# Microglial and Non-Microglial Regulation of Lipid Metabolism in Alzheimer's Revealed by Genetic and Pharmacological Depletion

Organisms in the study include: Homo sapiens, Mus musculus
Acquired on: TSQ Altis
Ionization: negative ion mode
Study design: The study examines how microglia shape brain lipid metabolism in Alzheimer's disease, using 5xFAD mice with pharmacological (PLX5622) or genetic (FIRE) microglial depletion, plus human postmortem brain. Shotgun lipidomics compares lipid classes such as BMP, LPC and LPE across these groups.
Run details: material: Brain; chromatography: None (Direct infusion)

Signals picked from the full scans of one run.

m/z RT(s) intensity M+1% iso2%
716.5 17 1.6e5 - -
755.5 17 8.3e4 - -
761.4 17 7.4e4 - -
827.5 17 6.8e4 72 -
630.8 17 5.5e4 - -
646.2 17 5.2e4 - -
736.3 17 5.2e4 - -
619.0 17 5.0e4 - -
603.4 17 5.0e4 - -
670.4 17 4.9e4 60 -
677.4 17 4.6e4 - -
941.9 17 4.4e4 - -
627.3 17 4.4e4 - -
691.2 17 4.4e4 - -
669.3 17 4.3e4 - -
697.4 17 4.2e4 - -
623.4 17 3.8e4 - -
897.9 17 3.8e4 - -
664.9 17 3.4e4 - -
652.2 17 3.1e4 - -
666.0 17 2.9e4 - -
663.9 17 2.8e4 - -
621.5 17 2.8e4 - -
741.2 17 2.3e4 - -
990.9 17 2.3e4 - -
742.5 18 2.5e5 49 -
655.5 18 4.2e4 - -
696.5 18 4.2e4 - -
734.2 18 4.2e4 - -
641.7 18 3.7e4 - -
967.7 18 3.2e4 - -
983.6 18 2.9e4 - -
663.1 18 2.8e4 - -
902.9 18 2.2e4 - -
971.8 18 1.7e4 - -
633.6 18 4.4e4 - -
662.2 18 3.6e4 - -
636.4 18 3.4e4 - -
647.9 18 3.2e4 - -
949.8 18 1.6e4 - -
748.5 19 6.8e5 28 -
840.5 19 4.9e5 49 -
717.4 19 8.7e4 - -
759.9 19 5.5e4 - -
934.2 19 4.4e4 - -
974.6 19 3.3e4 - -
996.1 19 2.5e4 - -
750.5 20 7.3e5 43 -
783.5 20 1.1e5 - -
858.3 20 8.0e4 83 -
737.7 20 6.1e4 - -
871.0 20 6.0e4 - -
872.7 20 5.2e4 - -
925.8 20 4.7e4 - -
905.7 20 4.6e4 - -
714.1 20 4.2e4 - -
606.6 20 4.0e4 - -
976.7 20 3.9e4 84 -
638.1 20 3.8e4 - -
692.1 20 3.7e4 - -
946.1 20 3.3e4 - -
987.9 20 3.3e4 - -
959.5 20 3.2e4 - -
636.1 20 3.2e4 - -
605.8 20 3.0e4 - -
611.9 20 3.0e4 - -
997.0 20 2.9e4 - -
957.6 20 2.6e4 83 -
980.9 20 2.5e4 - -
923.7 20 2.3e4 - -
608.1 20 2.0e4 - -
790.5 21 2.2e6 - -
746.5 21 7.1e5 - -
792.5 21 4.1e5 - -
722.5 21 2.8e5 53 -
754.5 21 1.8e5 - -
738.5 21 1.8e5 51 -
753.3 21 1.2e5 - -
601.5 21 1.1e5 - -
702.5 21 9.8e4 59 -
740.5 21 7.9e4 70 -
866.5 21 7.8e4 49 -
781.5 21 7.4e4 - -
676.2 21 6.6e4 - -
705.3 21 6.0e4 - -
628.7 21 5.9e4 - -
699.4 21 5.8e4 - -
733.5 21 5.8e4 - -
610.0 21 5.6e4 - -
613.4 21 5.3e4 - -
704.4 21 5.3e4 - -
639.2 21 4.9e4 - -
801.4 21 4.8e4 - -
706.5 21 4.6e4 - -
637.3 21 4.6e4 - -
645.3 21 4.3e4 - -
992.9 21 4.3e4 - -
643.1 21 4.1e4 - -
645.9 21 4.1e4 - -
641.1 21 4.0e4 - -
713.5 21 3.9e4 - -
829.5 21 3.8e4 - -
652.6 21 3.8e4 - -
611.2 21 3.7e4 - -
655.0 21 3.6e4 - -
605.0 21 3.3e4 - -
691.5 21 3.2e4 - -
648.4 21 3.2e4 - -
626.1 21 3.2e4 - -
689.9 21 3.0e4 - -
667.6 21 3.0e4 - -
698.1 21 2.8e4 - -
607.5 21 2.6e4 - -
965.7 21 2.1e4 - -
659.4 22 1.2e5 - -
685.4 22 1.2e5 - -
745.4 22 1.0e5 - -
681.5 22 7.4e4 69 -
631.3 22 6.9e4 - -
736.6 22 5.8e4 - -
805.6 22 5.5e4 - -
661.3 22 5.2e4 - -
620.3 22 4.8e4 - -
671.1 22 4.5e4 - -
644.4 22 4.4e4 - -
604.3 22 4.0e4 - -
614.3 22 3.9e4 - -
618.9 22 3.7e4 - -
634.3 22 3.6e4 - -
615.2 22 3.5e4 - -
650.3 22 3.5e4 - -
624.2 22 3.3e4 - -
934.9 22 3.2e4 - -
663.5 22 2.8e4 - -
732.5 22 6.2e4 - -
785.1 22 5.6e4 - -
674.4 22 5.6e4 - -
877.5 22 4.5e4 - -
640.1 22 3.7e4 - -
671.9 22 3.6e4 - -
976.4 22 2.6e4 - -
606.3 22 2.3e4 - -
923.3 22 1.7e4 - -
696.0 23 4.6e4 - -
635.2 23 4.1e4 - -
741.2 24 5.6e4 - -
910.1 24 5.3e4 - -
677.0 24 4.4e4 - -
816.0 24 4.0e4 - -
894.0 24 3.9e4 - -
647.1 24 3.9e4 - -
642.7 24 3.8e4 - -
873.6 24 3.0e4 - -
945.1 24 2.8e4 - -
666.1 24 2.8e4 - -
973.3 24 2.7e4 - -
996.6 24 2.6e4 - -
697.8 24 2.4e4 - -
940.1 24 2.3e4 - -
951.8 24 1.9e4 - -
986.7 25 1.2e5 34 -
690.7 25 5.3e4 - -
916.5 25 5.1e4 82 -
906.9 25 4.4e4 - -
954.5 25 3.6e4 54 -
929.5 25 3.4e4 - -
607.2 25 3.3e4 - -
915.6 25 3.2e4 - -
938.6 25 3.1e4 - -
982.8 25 3.1e4 88 -
945.6 25 3.0e4 - -
994.7 25 3.0e4 - -
905.2 25 2.9e4 - -
977.1 25 2.7e4 - -
985.8 25 2.7e4 - -
957.5 25 2.5e4 - -
918.9 25 2.4e4 - -
978.9 25 2.2e4 - -
969.5 25 1.8e4 - -
937.8 25 1.7e4 - -
932.8 25 1.7e4 - -
951.0 25 1.5e4 - -
932.0 25 1.3e4 - -
600.5 26 2.3e5 - -
846.6 26 2.0e5 - -
816.6 26 1.2e5 - -
602.5 26 1.2e5 33 -
852.8 26 6.9e4 64 -
672.4 26 6.4e4 - -
858.5 26 6.3e4 74 -
613.3 26 5.8e4 - -
910.5 26 5.6e4 - -
705.7 26 5.3e4 - -
646.7 26 5.2e4 47 -
877.0 26 4.9e4 - -
608.1 26 4.5e4 - -
992.6 26 4.4e4 - -
707.4 26 3.9e4 - -
643.8 26 3.8e4 - -
627.4 26 3.6e4 - -
